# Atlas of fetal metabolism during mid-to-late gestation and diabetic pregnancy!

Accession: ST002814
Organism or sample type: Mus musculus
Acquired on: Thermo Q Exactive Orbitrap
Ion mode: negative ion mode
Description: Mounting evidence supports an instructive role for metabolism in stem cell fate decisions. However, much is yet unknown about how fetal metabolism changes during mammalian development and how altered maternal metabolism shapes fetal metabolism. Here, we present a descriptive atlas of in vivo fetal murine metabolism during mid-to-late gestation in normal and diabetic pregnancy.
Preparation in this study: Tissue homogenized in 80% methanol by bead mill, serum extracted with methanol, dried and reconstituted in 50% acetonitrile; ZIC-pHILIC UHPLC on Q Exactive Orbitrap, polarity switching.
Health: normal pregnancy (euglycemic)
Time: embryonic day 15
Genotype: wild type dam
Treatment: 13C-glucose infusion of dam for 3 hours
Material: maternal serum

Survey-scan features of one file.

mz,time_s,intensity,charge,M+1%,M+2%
494.8140,997,1.3e5,-,-,-
540.7762,997,1.2e5,-,-,-
180.9506,997,1.2e5,-,-,-
350.8933,997,1.1e5,-,-,-
309.8924,997,1.1e5,-,-,-
189.9311,997,7.8e4,-,-,-
266.9127,1001,5.0e5,-,-,-
344.8606,1001,4.3e5,-,-,-
116.9439,1001,3.5e5,-,-,-
472.8312,1001,3.4e5,-,-,-
594.7442,1001,3.0e5,-,-,-
138.9570,1001,2.8e5,-,-,-
309.8714,1001,2.5e5,-,-,-
123.0035,1001,2.4e5,-,-,-
101.0119,1001,2.4e5,-,-,-
138.9847,1001,2.2e5,-,-,-
379.8320,1001,2.2e5,-,-,-
610.7172,1001,2.0e5,-,-,-
440.8007,1001,1.9e5,-,-,-
375.8429,1001,1.9e5,-,-,-
138.9446,1001,1.7e5,-,-,-
556.7496,1001,1.6e5,-,-,-
490.7786,1001,1.6e5,-,-,-
182.8965,1001,1.6e5,-,-,-
510.7873,1001,1.5e5,-,-,-
782.6532,1001,1.5e5,-,-,-
654.7077,1001,1.4e5,-,-,-
181.9459,1001,1.4e5,-,-,-
798.6284,1001,1.4e5,-,-,-
534.7678,1001,1.3e5,-,-,-
163.9352,1001,1.3e5,-,-,-
638.7336,1001,1.3e5,-,-,-
412.8301,1001,1.3e5,-,-,-
441.8000,1001,1.1e5,-,-,-
390.8482,1001,1.1e5,-,-,-
203.9278,1001,9.9e4,-,-,-
182.9977,1001,9.0e4,-,-,-
285.8739,1001,9.0e4,-,-,-
272.9000,1001,8.1e4,-,-,-
72.9744,1001,7.9e4,-,-,-
570.7254,1004,4.9e5,-,-,-
384.8142,1004,4.3e5,-,-,-
269.8791,1004,4.2e5,-,-,-
244.9302,1004,3.6e5,-,-,-
488.8058,1004,3.2e5,-,-,-
366.8672,1004,2.6e5,-,-,-
158.9486,1004,2.5e5,-,-,-
676.6892,1004,2.2e5,-,-,-
116.9623,1004,2.1e5,-,-,-
526.7614,1004,1.8e5,-,-,-
550.7415,1004,1.7e5,-,-,-
116.9615,1004,1.6e5,-,-,-
220.8972,1004,1.5e5,-,-,-
692.6630,1004,1.4e5,-,-,-
572.7241,1004,1.4e5,-,-,-
98.9470,1004,1.1e5,-,-,-
160.9253,1004,1.1e5,-,-,-
670.6820,1004,9.7e4,-,-,-
456.7747,1004,9.3e4,-,-,-
490.8042,1004,9.0e4,-,-,-
588.6977,1004,9.0e4,-,-,-
626.6912,1004,8.9e4,-,-,-
610.7434,1004,8.5e4,-,-,-
501.7694,1004,8.3e4,-,-,-
694.6612,1004,6.1e4,-,-,-
163.9541,1004,5.9e4,-,-,-
100.9630,1004,5.2e4,-,-,-
480.7355,1007,4.9e5,-,-,-
466.7595,1007,3.4e5,-,-,-
382.8421,1007,3.4e5,-,-,-
504.7540,1007,3.3e5,-,-,-
360.8346,1007,2.8e5,-,-,-
400.7877,1007,2.7e5,-,-,-
586.6993,1007,2.6e5,-,-,-
504.7801,1007,2.5e5,-,-,-
115.9739,1007,2.4e5,-,-,-
138.9595,1007,2.0e5,-,-,-
204.8823,1007,2.0e5,-,-,-
422.7960,1007,2.0e5,-,-,-
406.8219,1007,1.9e5,-,-,-
138.9823,1007,1.9e5,-,-,-
428.8037,1007,1.8e5,-,-,-
300.8583,1007,1.7e5,-,-,-
444.7777,1007,1.7e5,-,-,-
141.9720,1007,1.6e5,-,-,-
482.7336,1007,1.6e5,-,-,-
194.9065,1007,1.3e5,-,-,-
97.9822,1007,1.3e5,-,-,-
632.7255,1007,1.2e5,-,-,-
216.9297,1007,1.2e5,-,-,-
294.8243,1007,1.1e5,-,-,-
182.9214,1007,1.1e5,-,-,-
72.9516,1007,1.1e5,-,-,-
460.7520,1007,9.7e4,-,-,-
391.8171,1007,9.7e4,-,-,-
686.6548,1007,9.7e4,-,-,-
416.7621,1007,9.7e4,-,-,-
506.7516,1007,9.7e4,-,-,-
240.8947,1007,9.3e4,-,-,-
814.6009,1007,8.8e4,-,-,-
626.7178,1007,8.3e4,-,-,-
204.9310,1007,7.1e4,-,-,-
384.8406,1007,6.8e4,-,-,-
198.8293,1007,6.4e4,-,-,-
936.5381,1007,6.1e4,-,-,-
604.7352,1007,5.7e4,-,-,-
612.7161,1007,5.3e4,-,-,-
254.8706,1010,4.3e5,-,-,-
172.9245,1010,4.2e5,-,-,-
292.8266,1010,3.7e5,-,-,-
360.7957,1010,3.1e5,-,-,-
564.7174,1010,2.6e5,-,-,-
203.9069,1010,2.6e5,-,-,-
116.9538,1010,2.5e5,-,-,-
338.8138,1010,2.4e5,-,-,-
285.8529,1010,2.0e5,-,-,-
458.7540,1010,2.0e5,-,-,-
116.9546,1010,2.0e5,-,-,-
414.7641,1010,1.9e5,-,-,-
284.8845,1010,1.8e5,-,-,-
218.9127,1010,1.8e5,-,-,-
177.9299,1010,1.8e5,-,-,-
220.9203,1010,1.7e5,-,-,-
436.7716,1010,1.7e5,-,-,-
242.8939,1010,1.7e5,-,-,-
374.7719,1010,1.6e5,-,-,-
398.8161,1010,1.4e5,-,-,-
262.9027,1010,1.4e5,-,-,-
520.7531,1010,1.3e5,-,-,-
520.7274,1010,1.3e5,-,-,-
542.7358,1010,1.3e5,-,-,-
566.7157,1010,1.2e5,-,-,-
325.8450,1010,1.2e5,-,-,-
72.9752,1010,1.2e5,-,-,-
220.8770,1010,1.1e5,-,-,-
160.9693,1010,1.1e5,-,-,-
224.8822,1010,1.0e5,-,-,-
580.6912,1010,1.0e5,-,-,-
602.6733,1010,9.7e4,-,-,-
160.9410,1010,9.4e4,-,-,-
496.7095,1010,9.1e4,-,-,-
182.9227,1010,8.5e4,-,-,-
376.8084,1010,8.1e4,-,-,-
506.7776,1010,8.0e4,-,-,-
240.8563,1010,6.9e4,-,-,-
280.8488,1010,6.7e4,-,-,-
438.7698,1010,6.4e4,-,-,-
360.8606,1010,6.2e4,-,-,-
116.9712,1013,3.7e5,-,-,-
146.9847,1013,2.4e5,-,-,-
116.9535,1013,2.2e5,-,-,-
182.9376,1013,1.3e5,-,-,-
220.9711,1013,1.1e5,-,-,-
256.8688,1013,7.9e4,-,-,-
830.5750,1013,4.6e4,-,-,-
116.9907,1017,3.0e5,-,-,-
116.9254,1017,1.9e5,-,-,-
125.0027,1017,1.1e5,-,-,-
182.9946,1017,1.0e5,-,-,-
182.9384,1017,9.7e4,-,-,-
72.9845,1017,9.1e4,-,-,-
161.0013,1017,8.6e4,-,-,-
116.9404,1017,7.0e4,-,-,-
116.9443,1020,3.5e5,-,-,-
116.9925,1020,2.0e5,-,-,-
106.9922,1020,1.5e5,-,-,-
212.9567,1020,1.3e5,-,-,-
204.8351,1020,9.9e4,-,-,-
72.9615,1020,8.3e4,-,-,-
72.9852,1020,6.5e4,-,-,-
161.0034,1020,6.3e4,-,-,-
684.6763,1020,3.9e4,-,-,-
202.9167,1020,3.8e4,-,-,-
150.9821,1020,2.9e4,-,-,-
116.9734,1027,1.5e5,-,-,-
182.8977,1027,1.4e5,-,-,-
100.9963,1027,1.4e5,-,-,-
116.9754,1027,6.3e4,-,-,-
184.9893,1027,3.5e4,-,-,-
84.9892,1027,3.2e4,-,-,-
150.9580,1027,2.8e4,-,-,-
665.6987,1027,2.7e4,-,-,-
425.8269,1030,3.6e4,-,-,-
351.8720,1030,3.1e4,-,-,-
399.8283,1030,3.0e4,-,-,-
429.8099,1030,2.8e4,-,-,-
99.0047,1030,2.3e4,-,-,-
182.9549,1033,1.0e5,-,-,-
100.9876,1033,9.4e4,-,-,-
607.7335,1033,3.9e4,-,-,-
184.9510,1033,3.1e4,-,-,-
685.6752,1033,2.6e4,-,-,-
718.6804,1033,2.1e4,-,-,-
888.6179,1037,5.7e4,-,-,-
668.7025,1037,3.9e4,-,-,-
652.7287,1037,3.0e4,-,-,-
784.6522,1037,2.3e4,-,-,-
421.8233,1037,2.2e4,-,-,-
493.7830,1040,5.1e4,1,39,-
721.6840,1040,2.2e4,-,-,-
